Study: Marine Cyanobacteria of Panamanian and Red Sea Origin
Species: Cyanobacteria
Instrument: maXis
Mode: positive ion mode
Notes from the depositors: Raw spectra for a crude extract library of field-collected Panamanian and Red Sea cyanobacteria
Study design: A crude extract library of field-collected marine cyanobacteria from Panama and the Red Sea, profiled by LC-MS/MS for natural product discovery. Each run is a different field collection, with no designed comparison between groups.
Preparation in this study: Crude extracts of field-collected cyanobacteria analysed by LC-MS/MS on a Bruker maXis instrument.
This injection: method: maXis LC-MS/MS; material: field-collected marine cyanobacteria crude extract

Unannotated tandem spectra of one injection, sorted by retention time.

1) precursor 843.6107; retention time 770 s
mass/charge = 122.0934 217.1056 278.1519 287.0884 323.1603 407.1712 493.3415 627.4523 650.4930 671.4568 731.4750 761.6045 762.5872 783.5792 784.5940 785.6060 840.6282 843.6082
INTENSITY = 9 13 8 10 11 11 8 7 7 8 8 8 8 11 9 7 10 100

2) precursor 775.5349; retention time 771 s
mass/charge = 146.1165 178.1087 283.8693 336.2151 372.2389 421.1577 434.2918 439.1588 551.2888 607.3340 646.3891 663.4056 664.4228 665.4056 709.5006 760.5625 773.5833 775.5301
INTENSITY = 5 6 8 5 5 5 10 5 5 5 5 8 8 7 8 5 20 100

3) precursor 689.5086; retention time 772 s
mass/charge = 235.1453 348.2474 358.2181 390.2440 391.2462 417.2701 435.2847 436.2796 450.2747 521.3768 602.4777 671.4927 686.5608 687.0012 687.4671 687.5176 687.5541 689.5054
INTENSITY = 4 5 5 15 7 5 14 6 5 6 9 6 5 5 9 7 12 100

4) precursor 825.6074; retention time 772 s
mass/charge = 260.1622 288.1591 316.1548 332.1436 333.1618 334.1616 343.2001 352.1758 374.1551 656.4149 658.4291 710.5264 716.4270 718.4630 768.5396 770.5458 823.5308 825.5967
INTENSITY = 36 35 42 25 24 94 27 68 30 27 46 31 34 40 56 100 28 90

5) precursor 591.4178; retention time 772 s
mass/charge = 338.3517 545.3730 588.4143 588.5067 588.5518 589.3886 589.4686 589.5651 591.4152
INTENSITY = 7 6 5 6 7 28 6 5 100

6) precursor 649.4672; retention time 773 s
mass/charge = 167.0732 177.0514 195.0636 213.0754 214.0798 305.1699 405.1886 423.1998 425.2197 477.3189 478.3247 535.3245 536.3266 537.3391 589.4420 590.4426 647.4483 649.4655
INTENSITY = 3 4 8 21 4 3 2 8 2 11 4 10 4 8 9 6 63 100

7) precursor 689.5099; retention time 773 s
mass/charge = 129.9899 233.1916 358.2098 372.2320 390.2455 391.2517 392.2409 433.2606 435.2821 602.4731 603.4816 671.4843 686.4359 686.4963 686.5581 687.4914 687.5506 689.5042
INTENSITY = 8 7 14 13 41 22 9 9 11 16 14 7 14 8 8 9 15 100

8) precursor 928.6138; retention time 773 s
mass/charge = 269.1101 326.1813 336.1526 344.1840 354.1671 372.1836 373.1855 390.1909 588.3580 696.4390 756.4488 808.5750 868.5915 869.6095 870.6213 925.6459 926.6481 928.6099
INTENSITY = 6 7 9 7 7 12 6 15 5 6 6 5 18 7 9 10 10 100

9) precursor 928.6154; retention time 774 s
mass/charge = 184.0936 326.1736 327.1785 344.1861 345.1891 367.1790 372.1831 373.1813 390.1861 391.1909 408.2032 808.5681 868.5870 869.5996 870.6104 925.6263 926.6680 928.6112
INTENSITY = 3 8 3 9 3 3 12 5 18 3 4 4 10 5 5 4 6 100

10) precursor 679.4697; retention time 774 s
mass/charge = 137.0465 146.1194 163.1467 173.1152 341.0130 359.0359 370.2618 375.2526 376.2527 405.2532 455.2157 456.2209 567.3414 568.3405 623.4623 676.5154 677.4786 679.4687
INTENSITY = 10 5 5 6 6 8 5 17 7 7 62 24 19 8 7 12 10 100

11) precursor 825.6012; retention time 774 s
mass/charge = 245.0724 251.0937 269.0980 270.1486 286.1443 288.1612 307.0793 334.1670 352.1772 389.1975 391.2130 477.3126 658.4206 718.4518 768.5346 770.5485 823.5390 825.6028
INTENSITY = 29 26 27 28 30 31 28 34 38 36 34 62 28 35 31 62 43 100

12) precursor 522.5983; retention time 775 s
mass/charge = 263.2556 270.3046 298.3451 505.4723 519.2372 520.3210 522.6005
INTENSITY = 11 11 8 13 5 11 100

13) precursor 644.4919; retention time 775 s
mass/charge = 195.0595 211.0622 213.0734 304.1497 309.1343 363.1751 391.2852 392.2817 417.2676 423.1994 475.3039 477.3301 532.3605 535.3204 537.3431 589.4399 641.3347 644.4854
INTENSITY = 30 52 29 25 37 32 96 26 25 88 77 41 26 100 27 22 21 95

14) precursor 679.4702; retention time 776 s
mass/charge = 239.0900 240.1952 375.2498 376.2572 405.2576 424.2742 455.2168 456.2200 457.2262 485.8256 567.3385 568.3448 675.5691 676.4649 676.5031 677.4579 677.6061 679.4688
INTENSITY = 5 6 36 15 6 5 87 31 6 5 18 13 6 7 6 9 6 100

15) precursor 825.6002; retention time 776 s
mass/charge = 261.0804 269.1043 306.1740 317.2256 332.1459 334.1620 343.2030 417.2985 477.3200 478.3216 486.3632 656.4062 718.4619 765.5832 768.5380 770.5553 823.5412 825.5929
INTENSITY = 11 12 19 13 11 17 16 18 40 17 17 11 11 14 13 11 11 100

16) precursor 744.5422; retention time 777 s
mass/charge = 205.0857 223.0985 233.0816 251.0910 252.0948 269.1023 308.1480 515.3320 572.3892 573.3923 575.3525 632.4090 635.3753 684.5162 685.5208 687.4801 742.5189 744.5377
INTENSITY = 12 5 16 34 6 30 9 6 13 6 9 7 6 15 6 19 15 100

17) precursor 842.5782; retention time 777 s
mass/charge = 122.0996 254.1534 272.1622 300.1573 318.1717 328.1539 346.1631 347.1710 364.1757 403.2110 610.4033 670.4323 730.4497 782.5524 783.5536 839.5922 840.6198 842.5758
INTENSITY = 5 4 5 8 12 7 20 6 6 4 4 4 4 11 6 5 6 100

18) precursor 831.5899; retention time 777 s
mass/charge = 242.0882 249.1131 259.0978 277.1075 288.1538 295.1165 334.1674 335.1693 407.2298 463.2991 719.4678 720.4835 721.4764 770.5607 771.5555 828.5647 829.5904 831.5904
INTENSITY = 8 8 13 13 10 16 16 9 9 8 8 10 7 7 8 20 46 100

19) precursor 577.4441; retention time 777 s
mass/charge = 199.1586 237.1483 295.1871 318.0275 324.2339 341.2281 535.3950 542.4891 560.5000 574.1633 575.3824 575.4208 575.8885 577.4432
INTENSITY = 5 5 12 5 5 5 4 6 10 4 11 12 6 100

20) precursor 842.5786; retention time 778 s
mass/charge = 272.1630 282.1485 300.1583 318.1706 319.1761 328.1520 346.1649 347.1700 364.1734 365.1768 587.3441 670.4292 730.4509 775.5283 782.5524 783.5563 784.5617 842.5739
INTENSITY = 5 8 11 18 5 7 32 8 11 4 4 8 5 4 16 8 5 100

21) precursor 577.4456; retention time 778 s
mass/charge = 111.0421 140.0663 254.0587 287.1762 295.1883 296.1935 315.1199 404.2969 536.3937 560.4956 562.5275 574.4401 574.4914 575.4277 575.8800 577.4419
INTENSITY = 9 8 5 6 15 12 7 7 7 16 5 6 5 12 5 100

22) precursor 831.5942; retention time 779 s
mass/charge = 108.0802 259.0955 277.1053 295.1154 296.1255 313.1230 316.1544 337.1183 463.3036 588.3993 658.4318 719.4625 773.5176 775.5256 828.5608 828.6373 829.5822 831.5920
INTENSITY = 7 13 19 46 7 8 12 7 8 10 8 14 8 13 23 8 28 100

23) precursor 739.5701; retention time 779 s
mass/charge = 234.1446 244.1326 251.0926 262.1439 290.1378 308.1496 381.2208 458.2490 550.4087 572.3935 575.4252 576.4313 630.3970 632.4084 682.5017 683.5032 684.5150 722.5515
INTENSITY = 29 34 37 44 41 73 29 26 26 50 64 32 30 35 24 22 100 26

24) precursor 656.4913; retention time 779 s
mass/charge = 151.0751 179.0714 189.0608 197.0808 207.0683 225.0768 236.1467 337.1913 356.2099 377.1931 414.2183 437.2152 467.3323 468.3413 546.3718 549.3386 643.4688 656.4859
INTENSITY = 18 22 14 23 28 100 32 13 15 23 14 46 54 22 27 78 15 37

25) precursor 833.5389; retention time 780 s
mass/charge = 259.0947 277.1060 295.1207 300.1670 334.1618 346.1645 364.1764 463.2993 607.3446 661.4652 710.5286 719.4714 720.4724 820.5948 829.5740 830.5851 831.5921 833.5302
INTENSITY = 32 15 37 11 11 28 12 13 12 15 10 24 16 11 16 25 100 81

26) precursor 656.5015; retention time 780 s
mass/charge = 119.0819 151.0751 179.0693 197.0820 207.0663 208.0678 225.0761 226.0773 434.2566 437.2107 467.3340 468.3420 489.3177 544.3605 545.3680 546.3713 549.3397 601.4418
INTENSITY = 11 12 16 15 24 10 100 11 10 33 33 11 30 14 10 18 42 28

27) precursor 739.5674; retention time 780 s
mass/charge = 234.1483 244.1306 251.0893 262.1440 290.1406 308.1489 420.2732 553.3700 570.3783 575.4256 576.4347 630.3943 632.4094 683.4880 684.5188 736.6044 737.5107 739.5594
INTENSITY = 34 25 26 38 32 69 34 38 28 93 36 49 55 28 61 28 78 100

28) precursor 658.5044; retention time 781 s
mass/charge = 161.0590 179.0698 189.0547 197.0813 207.0654 225.0773 226.0780 377.1927 437.2149 467.3346 489.3198 546.3742 549.3417 550.3423 601.4462 602.4511 656.4872 658.5016
INTENSITY = 10 22 10 11 32 100 13 14 16 9 36 11 47 12 33 12 29 45

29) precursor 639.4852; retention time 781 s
mass/charge = 115.0902 151.0747 161.0582 179.0693 180.0752 197.0801 207.0629 225.0762 226.0776 227.0945 243.0868 355.2101 356.2183 411.1985 467.3341 468.3441 637.4653 637.5206
INTENSITY = 6 17 25 18 8 21 25 100 16 9 16 28 6 7 20 8 6 7

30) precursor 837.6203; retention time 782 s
mass/charge = 254.1568 272.1629 273.1544 282.1505 300.1612 318.1710 328.1555 346.1664 364.1765 670.4336 723.5451 730.4490 760.5742 782.5565 783.5571 833.6002 834.5131 835.5734
INTENSITY = 13 13 11 14 42 34 13 100 15 25 10 21 11 51 19 10 14 11

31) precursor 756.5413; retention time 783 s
mass/charge = 146.1227 229.1158 246.1449 256.1333 274.1437 302.1395 320.1491 321.1476 472.2610 473.2652 584.3926 585.3965 644.4115 645.4232 696.5173 697.5205 753.5862 756.5392
INTENSITY = 5 5 6 13 10 7 27 10 5 4 14 9 6 6 16 6 4 100

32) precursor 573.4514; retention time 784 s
mass/charge = 168.9977 319.2220 320.2295 321.2340 419.0254 555.4748 570.4470 570.5093 571.3033 571.4206 573.4464
INTENSITY = 5 27 5 3 5 3 4 6 5 9 100

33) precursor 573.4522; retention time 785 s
mass/charge = 108.0907 175.1253 256.0510 304.2919 319.2244 319.2858 320.2281 321.2415 463.1270 515.3911 546.4131 567.3273 570.3755 570.4738 571.4254 571.4846 571.5854 573.4493
INTENSITY = 1 1 1 1 31 1 8 2 1 1 1 1 1 1 3 2 1 100

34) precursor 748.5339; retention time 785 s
mass/charge = 182.0867 228.0857 251.0903 256.1333 274.1446 302.1378 312.2253 320.1495 450.2794 562.4037 576.3856 688.5101 689.5168 709.3810 710.3839 744.5323 745.5450 748.5322
INTENSITY = 14 17 13 15 14 16 13 27 20 16 23 19 20 12 12 11 22 100

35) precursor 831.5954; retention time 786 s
mass/charge = 96.9705 225.0757 254.1451 419.2793 420.2638 481.2380 562.4088 618.4233 661.4495 661.5346 719.4638 719.5614 771.4030 827.6171 828.5196 828.5922 829.5914 831.5948
INTENSITY = 7 9 7 7 7 8 7 7 8 8 7 7 7 8 8 17 26 100

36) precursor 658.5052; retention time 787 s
mass/charge = 179.0714 197.0814 207.0649 208.0686 225.0753 226.0804 377.1940 437.2137 446.3454 489.3193 544.3583 546.3739 547.3795 549.3364 601.4418 656.4868 656.5404 658.5020
INTENSITY = 11 6 26 6 100 9 8 9 6 16 7 14 7 23 18 8 9 69

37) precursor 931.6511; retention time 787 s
mass/charge = 259.0921 287.0926 305.0980 308.1608 322.1886 323.1114 326.1731 372.1790 390.1895 408.2234 847.6318 869.6150 871.6276 872.6451 928.6255 928.6830 929.6521 931.6451
INTENSITY = 10 9 13 11 9 25 15 18 15 9 10 19 16 11 28 39 45 100

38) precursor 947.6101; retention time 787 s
mass/charge = 128.1089 146.1158 359.1131 395.1365 452.1956 565.1597 593.1444 653.1616 655.1780 804.1959 884.6454 887.5941 888.5941 943.6513 944.5335 944.6368 945.6420 947.6036
INTENSITY = 8 19 11 10 10 11 8 16 11 8 9 23 17 13 17 40 23 100

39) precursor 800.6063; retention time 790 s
mass/charge = 104.1058 132.1012 146.1176 188.1498 219.0655 400.0751 401.0769 402.0749 462.0972 514.2086 546.3643 689.4179 699.5659 796.7614 798.4787 798.5999 798.7140 800.6021
INTENSITY = 17 6 7 5 4 6 6 6 6 4 5 7 5 4 14 5 5 100

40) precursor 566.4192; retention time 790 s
mass/charge = 143.0860 145.1039 147.1171 159.1114 171.1165 173.1330 185.1309 221.1318 267.2162 282.2775 310.3058 311.3195 326.2789 474.3515 530.5010 548.5145 549.5102 566.4225
INTENSITY = 11 17 23 17 13 12 16 17 33 30 13 13 16 47 14 12 25 100

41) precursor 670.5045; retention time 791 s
mass/charge = 156.1414 161.1335 177.0881 193.1187 265.1757 316.1185 337.2346 409.2862 425.3267 428.2393 446.2505 447.2588 558.3762 559.3764 615.4616 629.3728 668.6268 670.5013
INTENSITY = 3 3 10 3 3 2 5 2 2 2 18 7 33 12 3 3 3 100

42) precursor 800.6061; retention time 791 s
mass/charge = 104.1079 105.1141 128.1081 132.1014 147.1252 178.1183 385.0851 400.0842 402.0801 512.2178 514.1981 622.3024 624.4027 796.4824 797.4789 798.4817 798.6447 800.6029
INTENSITY = 11 6 5 11 6 4 5 5 7 7 5 5 5 6 6 10 5 100

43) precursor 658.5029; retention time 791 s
mass/charge = 179.0740 207.0636 225.0765 226.0712 236.1490 428.3368 437.2188 446.3489 447.3462 467.3362 489.3199 544.3630 546.3696 549.3398 601.4398 602.4441 656.5443 658.5009
INTENSITY = 26 36 95 26 35 30 29 85 39 27 68 31 24 52 39 35 93 100

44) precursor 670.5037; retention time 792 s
mass/charge = 177.0868 334.1268 446.2495 448.2547 556.3802 558.3781 559.3802 560.3970 668.5903 670.5010
INTENSITY = 4 4 23 4 4 25 11 3 3 100

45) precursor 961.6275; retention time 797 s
mass/charge = 113.0976 285.1074 331.1282 349.1281 350.1242 351.1379 367.1442 377.2052 388.1746 405.2503 406.1827 423.2077 592.2538 898.6415 958.6570 959.5601 959.6676 961.6202
INTENSITY = 8 14 10 26 11 10 10 9 9 9 9 12 8 10 64 8 44 100

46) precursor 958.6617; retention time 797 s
mass/charge = 137.1283 225.0820 303.1258 321.1204 331.1119 349.1265 350.1290 378.1992 389.1797 591.2567 870.5717 871.5649 898.6299 899.6623 901.6105 954.6186 956.6401 958.6598
INTENSITY = 7 7 10 8 7 22 10 7 7 19 8 8 10 10 10 7 29 100

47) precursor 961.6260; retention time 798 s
mass/charge = 303.1224 321.1332 322.1412 349.1300 406.1825 407.1944 423.1844 841.5652 898.6415 899.6329 901.5859 903.6215 957.6415 957.6530 958.6585 958.7487 959.6619 961.6230
INTENSITY = 22 20 10 34 16 11 9 10 17 10 13 14 16 23 96 13 88 100

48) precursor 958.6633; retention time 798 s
mass/charge = 303.1201 321.1339 331.1194 349.1301 360.1852 367.1334 406.1860 423.1995 559.2446 591.2595 869.5588 898.6329 899.6375 900.6479 901.5968 902.5954 956.6415 958.6607
INTENSITY = 10 7 12 26 8 13 8 8 7 15 9 11 8 6 11 7 23 100

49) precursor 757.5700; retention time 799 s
mass/charge = 67.8862 131.0853 144.1024 248.1321 271.1549 298.7874 299.0567 302.1504 321.1546 431.2520 432.2384 474.4100 533.3286 645.4433 646.4539 754.6414 755.5654 757.5693
INTENSITY = 6 9 6 5 5 5 8 6 8 15 7 5 5 21 5 7 9 100

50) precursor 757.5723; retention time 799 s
mass/charge = 275.1486 299.0652 302.1346 306.2061 371.1003 403.2578 431.2450 432.2399 515.3794 516.3834 517.3837 544.3697 645.4456 646.4448 754.6009 754.6948 755.5690 757.5707
INTENSITY = 5 4 6 7 4 8 11 7 20 8 6 5 18 8 5 5 4 100

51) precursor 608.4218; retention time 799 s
mass/charge = 286.0182 328.1874 571.5424 587.5197 605.4166 605.5034 605.5945 608.4221
INTENSITY = 5 4 5 6 11 6 5 100

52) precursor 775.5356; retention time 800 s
mass/charge = 132.1006 189.1320 237.1843 247.0609 265.0703 279.1266 330.2271 433.2777 465.5104 603.3911 663.4013 664.4045 719.4973 771.5576 772.5863 773.5950 773.6503 775.5334
INTENSITY = 7 4 6 5 7 9 4 6 4 7 18 5 5 5 5 6 7 100

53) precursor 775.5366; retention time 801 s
mass/charge = 104.1075 248.1945 265.0688 306.2100 312.1609 551.2908 590.3354 663.4039 664.4057 665.4163 718.5510 719.4751 720.4644 735.5986 772.5284 772.5992 773.4565 775.5314
INTENSITY = 4 5 8 4 5 6 6 34 13 10 4 6 4 4 5 6 5 100

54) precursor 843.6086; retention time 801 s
mass/charge = 137.0467 173.1230 206.1253 224.1071 265.1189 279.0884 305.1479 621.3647 731.4858 735.5204 761.6150 783.5864 784.5891 785.5805 787.5385 839.6589 840.5952 843.6051
INTENSITY = 8 7 7 7 10 22 9 7 9 12 13 13 13 9 9 7 9 100

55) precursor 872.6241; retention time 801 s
mass/charge = 176.1295 201.1729 323.1126 347.2281 420.2080 437.2357 648.3754 703.4364 760.4890 771.5634 810.5762 812.5897 855.5276 860.5861 869.6271 869.8289 870.6007 872.6185
INTENSITY = 9 8 19 8 9 8 9 8 8 9 11 9 8 8 10 8 68 100

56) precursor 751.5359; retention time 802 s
mass/charge = 109.0279 146.1161 185.0418 211.2045 219.0622 286.2471 288.2047 469.2750 473.2911 488.5600 495.2940 495.3303 497.3038 687.4996 709.3762 748.5249 749.5223 751.5289
INTENSITY = 6 7 8 8 7 7 8 8 9 8 18 7 11 23 15 13 13 100

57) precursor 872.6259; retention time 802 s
mass/charge = 146.1183 283.0889 305.1024 323.1121 334.1593 372.2557 379.1753 760.4809 760.5214 811.5851 812.5965 813.5933 815.5652 816.5527 816.5905 869.5554 870.6149 872.6227
INTENSITY = 8 10 14 27 6 6 6 15 7 9 9 8 13 8 13 8 33 100

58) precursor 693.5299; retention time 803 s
mass/charge = 411.2728 663.4148 664.4224 690.5263 690.6359 691.4554 691.5739 693.5250
INTENSITY = 5 11 11 11 8 16 8 100

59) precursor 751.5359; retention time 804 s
mass/charge = 135.1349 192.0683 215.0659 280.2154 313.2695 438.2196 469.2785 495.2962 496.2953 497.3079 498.3053 523.2993 687.4910 709.3749 711.3838 747.5350 749.5039 751.5333
INTENSITY = 6 6 6 6 7 6 4 20 4 18 9 5 7 11 5 6 15 100

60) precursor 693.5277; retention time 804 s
mass/charge = 267.0894 281.2453 483.2797 624.4459 664.4301 690.5267 690.6607 691.4531 691.5190 691.6030 693.5255
INTENSITY = 11 6 7 6 9 8 6 29 22 7 100
